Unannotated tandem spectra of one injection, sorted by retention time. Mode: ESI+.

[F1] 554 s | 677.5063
peak_mz	norm. int.
132.085	0.042
135.119	0.030
145.097	0.033
193.123	0.047
199.150	0.042
245.143	0.070
246.161	0.051
247.154	0.049
255.209	0.036
303.229	0.146
304.234	0.028
355.258	0.239
356.265	0.095
373.280	0.068
374.237	0.035
397.266	1.000
398.272	0.323
399.274	0.074
673.577	0.028
677.508	0.878

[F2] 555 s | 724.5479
peak_mz	norm. int.
184.061	0.061
334.961	0.060
342.173	0.055
440.310	0.089
443.309	0.073
454.292	1.000
455.286	0.147
542.494	0.106
543.464	0.068
722.549	0.107
724.551	0.658

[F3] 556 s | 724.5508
peak_mz	norm. int.
98.101	0.058
105.069	0.069
109.071	0.055
121.094	0.058
146.984	0.059
147.120	0.104
157.113	0.054
163.151	0.075
173.128	0.060
184.074	0.094
276.090	0.054
310.184	0.054
323.219	0.055
339.273	0.085
389.333	0.058
413.258	0.152
414.271	0.140
436.225	0.067
436.354	0.060
437.244	0.057
440.284	0.061
441.318	0.067
443.293	0.087
449.245	0.053
454.288	1.000
455.298	0.323
470.295	0.067
542.481	0.141
721.546	0.065
722.498	0.062
724.548	0.760

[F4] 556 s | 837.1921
peak_mz	norm. int.
146.984	0.097
167.053	0.119
184.074	1.000
185.077	0.065
225.047	0.064
239.093	0.105
240.096	0.082
241.093	0.060
285.012	0.032
296.108	0.057
299.062	0.099
300.061	0.050
301.056	0.068
342.998	0.035
355.028	0.038
355.073	0.089
356.069	0.117
357.071	0.087
358.062	0.046
359.028	0.040
360.006	0.040
360.030	0.038
416.033	0.053
417.027	0.034
649.495	0.035
650.532	0.047
651.502	0.048
651.532	0.042
652.477	0.035
652.536	0.036
774.508	0.037
782.566	0.037
833.619	0.061
834.627	0.058
834.655	0.075
837.193	0.712

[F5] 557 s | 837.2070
peak_mz	norm. int.
146.984	0.089
149.047	0.026
167.055	0.086
168.057	0.026
184.073	1.000
185.077	0.090
221.090	0.024
225.043	0.076
226.047	0.028
227.038	0.035
239.092	0.229
240.094	0.046
241.092	0.073
282.056	0.028
286.012	0.027
299.060	0.142
300.062	0.112
301.056	0.089
355.068	0.202
356.070	0.167
357.063	0.128
358.052	0.026
359.028	0.063
360.039	0.027
361.029	0.063
373.084	0.027
415.035	0.035
416.040	0.034
421.002	0.023
429.091	0.028
505.106	0.025
650.520	0.042
651.521	0.053
652.538	0.024
833.589	0.043
834.622	0.048

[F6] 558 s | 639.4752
peak_mz	norm. int.
133.101	0.075
146.112	0.098
147.115	0.101
149.136	0.072
161.133	0.095
189.156	0.075
193.161	0.095
213.163	0.094
221.148	0.137
243.211	0.102
245.138	0.086
245.155	0.118
255.208	0.121
303.231	0.192
304.250	0.128
305.246	1.000
306.215	0.078
306.248	0.178
333.228	0.075
333.278	0.084
336.316	0.075
343.218	0.119
355.220	0.152
355.259	0.494
356.247	0.160
357.229	0.069
357.268	0.148
358.304	0.079
375.338	0.070
397.264	0.425
398.277	0.150
559.449	0.070
636.521	0.090
637.477	0.348
637.505	0.339
639.477	0.939

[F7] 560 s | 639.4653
peak_mz	norm. int.
135.117	0.057
151.113	0.057
197.133	0.064
247.165	0.062
260.238	0.118
279.171	0.061
279.230	0.064
283.261	0.164
303.232	0.062
304.232	0.063
305.241	0.913
306.251	0.203
311.289	0.111
312.290	0.068
319.244	0.060
331.261	0.077
335.254	0.075
336.322	0.054
337.333	0.066
343.228	0.070
346.273	0.056
355.234	0.134
355.266	0.197
356.266	0.061
357.286	0.177
358.251	0.063
359.221	0.083
366.208	0.084
397.274	0.197
461.346	0.059
613.524	0.055
636.460	0.107
636.513	0.249
636.563	0.096
637.472	0.358
639.468	1.000

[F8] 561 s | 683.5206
peak_mz	norm. int.
307.262	0.024
339.218	0.024
339.249	0.036
354.234	0.024
357.260	0.026
399.237	0.037
401.235	0.020
419.247	0.041
427.148	0.025
427.279	1.000
428.190	0.038
428.283	0.312
429.278	0.064
445.221	0.031
445.296	0.120
446.290	0.054
560.520	0.026
653.555	0.024
680.526	0.037
681.402	0.025
681.437	0.028
681.513	0.080
683.523	0.815

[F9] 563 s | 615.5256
peak_mz	norm. int.
135.106	0.025
202.170	0.021
264.268	0.024
265.260	0.024
301.210	0.027
302.216	0.024
319.187	0.023
319.219	0.094
321.231	0.022
321.252	0.024
331.215	0.039
331.259	0.077
332.260	0.034
333.178	0.029
333.272	0.628
334.280	0.143
336.317	0.045
339.185	0.028
351.321	0.034
351.345	0.025
353.355	0.036
356.295	0.028
359.254	0.043
360.248	0.028
361.274	0.022
373.239	0.049
373.276	0.123
374.248	0.022
374.287	0.060
560.490	0.067
561.489	0.023
612.321	0.021
612.552	0.194
613.377	0.062
613.495	0.198
615.527	1.000

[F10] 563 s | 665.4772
peak_mz	norm. int.
115.079	0.034
184.081	0.048
199.144	0.060
303.228	0.089
304.233	0.069
304.272	0.036
305.242	1.000
306.248	0.200
311.295	0.163
312.292	0.036
319.242	0.042
321.241	0.074
352.197	0.045
367.216	0.043
368.235	0.139
369.240	0.399
370.249	0.092
379.278	0.035
381.237	0.047
383.222	0.126
384.234	0.069
397.270	0.115
398.260	0.047
421.224	0.038
422.228	0.042
585.486	0.072
661.502	0.037
662.461	0.073
662.509	0.139
662.590	0.061
663.358	0.036
663.418	0.081
663.468	0.123
663.504	0.158
663.534	0.180
665.475	0.786

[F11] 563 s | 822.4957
peak_mz	norm. int.
132.100	0.029
146.982	0.077
164.987	0.017
171.149	0.016
184.037	0.017
184.072	0.226
321.099	0.020
321.148	0.049
377.239	0.016
395.249	0.029
421.175	0.027
421.230	0.251
422.234	0.066
423.243	0.033
484.241	0.031
502.249	0.017
504.273	0.024
542.012	0.020
542.251	0.690
543.179	0.038
543.256	0.196
544.260	0.064
545.257	0.028
561.495	0.018
573.477	0.015
639.493	0.028
639.531	0.029
640.506	0.021
681.509	0.015
697.484	0.028
699.462	0.022
699.509	0.031
765.506	0.025
819.585	0.061
820.589	0.037
822.491	1.000

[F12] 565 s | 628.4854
peak_mz	norm. int.
109.100	0.028
149.134	0.022
173.102	0.020
187.143	0.025
201.166	0.036
203.138	0.023
206.150	0.023
211.148	0.032
213.159	0.023
215.132	0.020
215.176	0.055
229.188	0.027
231.175	0.026
243.162	0.032
245.192	0.025
246.191	0.028
321.253	0.055
339.263	0.098
340.271	0.029
345.239	0.031
348.244	0.025
353.223	0.023
356.295	0.164
357.289	0.078
560.269	0.028
560.331	0.023
560.496	1.000
561.501	0.374
562.508	0.121
625.499	0.150
626.503	0.128
628.478	0.079

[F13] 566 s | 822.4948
peak_mz	norm. int.
118.089	0.018
132.101	0.035
146.982	0.050
184.071	0.176
203.046	0.021
321.098	0.024
321.145	0.049
421.113	0.021
421.230	0.267
422.233	0.096
423.236	0.021
484.252	0.023
485.255	0.020
502.243	0.018
542.073	0.027
542.248	0.708
543.251	0.197
544.256	0.082
551.490	0.018
573.485	0.019
617.526	0.022
639.536	0.028
699.434	0.018
699.498	0.021
756.550	0.032
757.568	0.018
760.568	0.019
761.535	0.019
763.484	0.033
764.522	0.021
818.635	0.022
819.534	0.028
819.587	0.032
820.570	0.021
820.614	0.036
822.495	1.000

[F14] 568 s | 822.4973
peak_mz	norm. int.
118.090	0.023
146.982	0.048
148.006	0.015
184.072	0.141
185.078	0.018
321.143	0.050
322.144	0.017
421.124	0.019
421.234	0.291
422.236	0.077
423.218	0.015
423.250	0.020
467.159	0.016
476.264	0.032
477.236	0.015
484.240	0.015
502.249	0.022
540.240	0.033
542.106	0.027
542.148	0.062
542.251	0.715
543.124	0.017
543.256	0.187
544.251	0.062
639.513	0.018
699.513	0.020
756.546	0.051
757.550	0.036
761.542	0.018
763.500	0.014
819.593	0.020
820.466	0.020
820.574	0.020
822.494	1.000

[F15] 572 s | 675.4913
peak_mz	norm. int.
147.121	0.023
264.265	0.049
265.273	0.033
301.208	0.040
315.220	0.038
316.229	0.022
319.254	0.031
343.254	0.025
396.274	0.027
397.267	0.061
417.240	0.026
419.101	0.021
419.155	0.029
419.252	1.000
420.258	0.268
421.217	0.033
421.260	0.034
437.263	0.021
672.500	0.038
672.626	0.148
673.464	0.057
673.512	0.045
673.616	0.101
675.500	0.081

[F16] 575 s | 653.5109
peak_mz	norm. int.
149.137	0.038
159.106	0.025
229.194	0.026
246.216	0.024
252.269	0.103
260.237	0.031
264.145	0.038
264.181	0.024
264.218	0.062
264.267	1.000
265.269	0.284
282.272	0.111
283.279	0.058
284.268	0.024
291.222	0.110
305.245	0.038
319.252	0.071
341.358	0.024
357.285	0.105
370.210	0.030
372.285	0.026
395.259	0.036
396.264	0.026
397.176	0.032
397.269	0.345
398.275	0.110
409.347	0.029
615.631	0.029
632.639	0.029
650.438	0.029
650.495	0.046
650.532	0.039
650.642	0.034
651.469	0.173
651.584	0.033
653.509	0.316

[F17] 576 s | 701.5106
peak_mz	norm. int.
184.074	0.111
327.225	0.085
328.220	0.021
341.241	0.021
419.252	1.000
420.252	0.323
421.243	0.031
574.507	0.020
645.371	0.083
646.375	0.040
698.595	0.022
699.506	0.047
701.518	0.133

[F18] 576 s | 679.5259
peak_mz	norm. int.
125.099	0.034
173.102	0.034
228.199	0.026
264.271	0.046
280.128	0.032
282.272	0.034
289.154	0.028
309.256	0.030
319.188	0.032
319.264	0.403
320.259	0.050
352.264	0.029
383.337	0.026
395.249	0.051
396.232	0.031
396.281	0.082
397.172	0.060
397.271	1.000
398.234	0.088
398.277	0.265
399.275	0.043
419.198	0.040
419.260	0.056
420.254	0.102
421.177	0.027
421.264	0.055
427.244	0.037
438.309	0.027
574.449	0.026
597.494	0.034
676.451	0.054
676.493	0.084
676.606	0.034
677.480	0.304
677.541	0.120
679.528	0.502

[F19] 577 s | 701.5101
peak_mz	norm. int.
184.073	0.200
327.200	0.029
327.224	0.079
341.238	0.031
417.264	0.022
419.249	1.000
420.253	0.267
421.224	0.028
421.262	0.029
562.465	0.021
562.504	0.020
563.511	0.023
645.349	0.052
646.349	0.024
698.398	0.021
698.508	0.024
698.567	0.022
698.643	0.039
699.464	0.027
699.513	0.054
699.601	0.029
701.507	0.153

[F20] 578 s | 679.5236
peak_mz	norm. int.
237.126	0.050
264.278	0.093
305.250	0.049
319.261	0.549
320.224	0.061
320.256	0.062
320.283	0.076
350.257	0.047
365.200	0.048
382.255	0.173
382.282	0.175
383.261	0.065
383.293	0.047
395.250	0.064
396.281	0.076
397.170	0.084
397.269	1.000
398.282	0.303
402.267	0.052
403.202	0.047
419.254	0.132
420.248	0.094
421.241	0.103
425.291	0.043
427.276	0.084
427.319	0.043
451.303	0.053
492.413	0.049
612.503	0.043
676.403	0.102
676.513	0.120
676.577	0.053
677.479	0.348
677.555	0.174
677.651	0.049
679.528	0.726

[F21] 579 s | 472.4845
peak_mz	norm. int.
95.089	0.009
134.101	0.010
254.151	0.008
347.192	0.007
358.335	0.007
397.240	0.011
397.271	0.008
398.254	0.011
415.270	0.009
454.289	0.022
469.423	0.007
470.378	0.014
470.456	0.043
472.484	1.000

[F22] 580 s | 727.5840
peak_mz	norm. int.
136.056	0.017
146.982	0.042
184.072	0.114
189.034	0.019
201.160	0.031
227.173	0.016
330.319	0.018
355.245	0.018
413.295	0.017
419.252	0.070
420.252	0.021
421.232	0.034
440.313	0.026
443.317	0.046
444.327	0.033
445.326	0.045
446.322	0.021
461.340	0.018
470.291	0.029
542.491	0.048
543.504	0.017
574.486	0.016
666.446	0.019
666.485	0.022
672.576	0.021
672.617	0.021
685.415	0.021
686.439	0.018
714.194	0.017
723.567	0.020
724.540	0.042
724.679	0.018
725.371	0.017
725.501	0.045
725.558	0.064
727.583	1.000

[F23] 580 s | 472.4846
peak_mz	norm. int.
139.040	0.006
269.155	0.005
369.265	0.005
397.257	0.006
401.292	0.005
431.281	0.006
454.277	0.018
469.442	0.008
470.265	0.006
470.371	0.015
470.426	0.014
470.472	0.051
472.484	1.000

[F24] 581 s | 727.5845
peak_mz	norm. int.
146.982	0.056
184.072	0.097
203.052	0.021
327.238	0.036
339.292	0.031
375.180	0.018
413.268	0.019
414.298	0.018
419.253	0.166
421.232	0.046
440.299	0.057
441.318	0.042
442.332	0.020
443.222	0.022
443.311	0.067
444.317	0.057
463.325	0.026
470.282	0.035
489.277	0.020
542.489	0.047
543.505	0.025
581.215	0.019
666.365	0.020
666.459	0.052
667.478	0.038
667.538	0.037
668.469	0.030
672.626	0.033
686.435	0.024
707.524	0.020
724.513	0.099
724.553	0.108
725.422	0.041
725.483	0.056
725.554	0.087
727.581	1.000

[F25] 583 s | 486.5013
peak_mz	norm. int.
152.113	0.014
199.068	0.016
241.015	0.015
302.284	0.021
321.145	0.017
395.280	0.014
412.216	0.012
413.265	0.038
414.234	0.012
414.279	0.032
421.199	0.032
421.224	0.032
437.269	0.017
438.270	0.031
470.296	0.021
471.288	0.019
483.465	0.026
484.377	0.025
484.482	0.397
486.498	1.000

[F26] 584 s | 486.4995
peak_mz	norm. int.
147.983	0.013
251.011	0.012
315.382	0.014
321.149	0.013
413.266	0.032
421.221	0.026
431.281	0.012
438.210	0.015
438.261	0.017
452.277	0.017
470.029	0.012
470.241	0.015
470.276	0.028
470.432	0.013
470.493	0.013
471.306	0.016
471.462	0.018
483.465	0.017
484.332	0.022
484.408	0.029
484.484	0.335
486.501	1.000

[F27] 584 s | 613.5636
peak_mz	norm. int.
205.199	0.010
212.158	0.008
213.171	0.009
253.197	0.010
281.225	0.009
283.264	0.023
284.269	0.009
308.288	0.008
311.291	0.011
319.244	0.008
327.206	0.012
328.215	0.009
331.222	0.021
333.211	0.012
333.253	0.018
334.278	0.010
335.221	0.009
335.265	0.012
337.291	0.011
341.207	0.018
341.249	0.029
342.234	0.014
345.239	0.008
359.254	0.009
360.287	0.013
366.330	0.009
421.230	0.011
549.304	0.009
610.402	0.008
610.450	0.016
610.499	0.023
610.523	0.027
610.605	0.017
611.372	0.011
611.504	0.099
613.562	1.000

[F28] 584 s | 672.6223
peak_mz	norm. int.
107.085	0.047
189.132	0.026
264.251	0.029
271.255	0.022
303.227	0.020
306.243	0.026
321.135	0.021
325.206	0.027
327.224	0.029
333.328	0.020
341.222	0.057
342.213	0.024
357.207	0.020
357.282	0.026
359.192	0.021
363.192	0.026
367.251	0.041
368.277	0.025
389.200	0.032
389.288	0.044
391.206	0.027
391.274	0.040
392.279	0.021
393.189	0.021
413.303	0.052
419.250	0.054
596.475	0.022
607.473	0.032
608.475	0.030
656.523	0.031
669.543	0.365
670.486	0.146
670.546	0.355
672.621	1.000

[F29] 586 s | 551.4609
peak_mz	norm. int.
153.136	0.073
154.143	0.025
250.249	0.063
252.271	0.036
256.260	0.023
264.268	0.372
265.275	0.044
278.282	0.075
279.291	0.024
282.283	0.026
298.311	0.027
303.234	0.043
323.289	0.029
437.257	0.058
438.268	0.044
505.243	0.027
518.543	0.021
534.505	0.026
536.539	0.025
537.548	0.028
548.464	0.024
549.357	0.035
549.457	0.049
549.514	0.023
549.571	0.030
551.463	1.000

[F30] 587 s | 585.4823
peak_mz	norm. int.
120.087	0.041
160.115	0.060
287.238	0.042
302.296	0.048
303.227	0.210
304.202	0.049
304.235	0.123
305.246	0.056
317.241	0.076
321.138	0.043
327.152	0.043
327.223	0.073
345.248	0.045
388.320	0.046
421.222	0.089
453.255	0.085
512.500	0.041
547.404	0.048
555.497	0.043
582.395	0.044
582.506	0.134
582.557	0.102
583.268	0.043
583.347	0.078
583.419	0.101
583.479	0.177
583.568	0.158
585.485	1.000

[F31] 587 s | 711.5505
peak_mz	norm. int.
109.091	0.029
313.235	0.030
369.280	0.024
411.284	0.030
419.257	0.039
421.223	0.058
427.278	1.000
428.159	0.022
428.194	0.024
428.288	0.355
429.289	0.042
445.287	0.175
446.286	0.042
454.291	0.056
455.297	0.027
510.262	0.023
574.509	0.040
708.496	0.023
708.574	0.042
709.432	0.022
709.567	0.077
711.553	0.720

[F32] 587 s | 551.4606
peak_mz	norm. int.
95.087	0.082
107.086	0.041
107.969	0.040
125.101	0.042
153.136	0.109
240.271	0.045
248.129	0.048
250.246	0.094
264.240	0.082
264.265	0.152
265.260	0.075
269.272	0.040
278.280	0.129
280.257	0.038
280.290	0.102
282.275	0.089
296.296	0.043
298.290	0.050
324.325	0.073
437.262	0.099
495.287	0.041
496.377	0.037
530.440	0.038
536.551	0.052
548.378	0.052
548.453	0.039
548.500	0.043
549.433	0.056
549.488	0.062
551.462	1.000

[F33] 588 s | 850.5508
peak_mz	norm. int.
97.106	0.064
146.938	0.064
146.981	0.589
147.978	0.065
164.998	0.109
327.222	0.084
427.290	0.192
542.124	0.073
542.243	0.740
543.149	0.071
543.249	0.417
544.196	0.100
544.265	0.090
577.458	0.074
577.515	0.228
599.394	0.072
599.497	0.537
600.518	0.082
601.505	0.117
711.542	0.243
712.546	0.214
713.536	0.084
713.574	0.098
716.530	0.098
723.369	0.074
723.481	0.463
724.480	0.217
782.564	1.000
783.364	0.082
783.578	0.428
784.482	0.066
784.579	0.206
847.498	0.105
847.625	0.086
848.511	0.580
848.613	0.139

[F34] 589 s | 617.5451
peak_mz	norm. int.
109.062	0.032
121.109	0.034
125.087	0.030
216.133	0.030
217.095	0.028
262.240	0.041
309.256	0.030
309.348	0.042
317.251	0.048
319.226	0.037
323.209	0.048
331.233	0.041
331.265	0.076
333.278	0.729
334.232	0.051
334.285	0.172
335.266	0.065
336.261	0.033
336.319	0.191
337.316	0.030
342.249	0.049
343.257	0.042
353.350	0.103
353.941	0.034
429.276	0.034
539.995	0.069
559.495	0.044
571.562	0.028
613.538	0.060
613.572	0.060
614.454	0.074
614.560	0.398
615.120	0.040
615.466	0.166
615.553	0.247
617.542	1.000

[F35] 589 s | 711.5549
peak_mz	norm. int.
230.135	0.049
251.164	0.055
302.280	0.048
321.245	0.051
325.177	0.047
328.186	0.050
341.163	0.047
407.265	0.068
419.238	0.140
421.233	0.157
427.276	1.000
428.284	0.255
429.283	0.101
441.332	0.058
445.294	0.137
454.290	0.175
460.284	0.076
495.263	0.081
551.323	0.109
572.480	0.047
574.516	0.074
586.488	0.046
588.534	0.055
607.409	0.089
608.394	0.062
674.500	0.051
693.589	0.066
708.395	0.060
708.537	0.156
709.496	0.162
709.552	0.220
709.648	0.079
711.564	0.918

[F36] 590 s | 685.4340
peak_mz	norm. int.
683.521	0.006
685.433	1.000

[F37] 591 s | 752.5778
peak_mz	norm. int.
146.980	0.259
164.009	0.072
164.998	0.032
184.072	0.108
329.245	0.091
355.276	0.039
419.246	0.070
420.244	0.050
421.237	0.050
468.204	0.077
468.305	1.000
469.183	0.036
469.248	0.070
469.306	0.354
470.300	0.126
471.277	0.037
551.314	0.040
551.443	0.029
551.490	0.133
569.437	0.043
573.481	0.143
574.484	0.030
607.369	0.054
663.431	0.037
663.464	0.048
685.444	0.277
686.395	0.063
686.445	0.135
687.363	0.029
687.413	0.054
697.477	0.096
703.457	0.037
703.523	0.033
704.541	0.043
750.594	0.062
752.581	0.644

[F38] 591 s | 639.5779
peak_mz	norm. int.
211.146	0.031
247.159	0.026
283.119	0.024
283.260	0.345
284.261	0.055
311.223	0.036
311.293	0.258
312.304	0.048
325.209	0.031
345.243	0.068
356.356	0.027
357.234	0.031
367.255	0.040
368.247	0.035
373.274	0.031
560.542	0.025
574.472	0.025
581.437	0.024
636.472	0.043
637.429	0.041
637.472	0.034
637.531	0.027
639.581	1.000

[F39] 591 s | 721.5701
peak_mz	norm. int.
184.063	0.022
419.239	0.035
438.246	0.025
438.289	0.105
439.207	0.029
439.310	0.049
442.322	0.020
461.275	0.033
462.270	0.020
469.294	0.022
495.236	0.038
495.274	0.086
496.258	0.049
542.493	0.029
551.316	0.047
588.535	0.074
589.538	0.025
607.393	0.071
607.464	0.027
608.405	0.023
663.430	0.033
666.471	0.023
685.220	0.026
685.292	0.052
685.434	1.000
686.438	0.040
703.459	0.022
717.545	0.024
718.553	0.023
719.533	0.047
721.568	0.706

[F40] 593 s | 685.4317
peak_mz	norm. int.
685.432	1.000

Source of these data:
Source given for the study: animalia
Instrument: maXis
Preparation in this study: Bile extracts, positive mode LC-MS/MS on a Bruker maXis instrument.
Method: positive mode LC-MS/MS, maXis
Material: bile
Title: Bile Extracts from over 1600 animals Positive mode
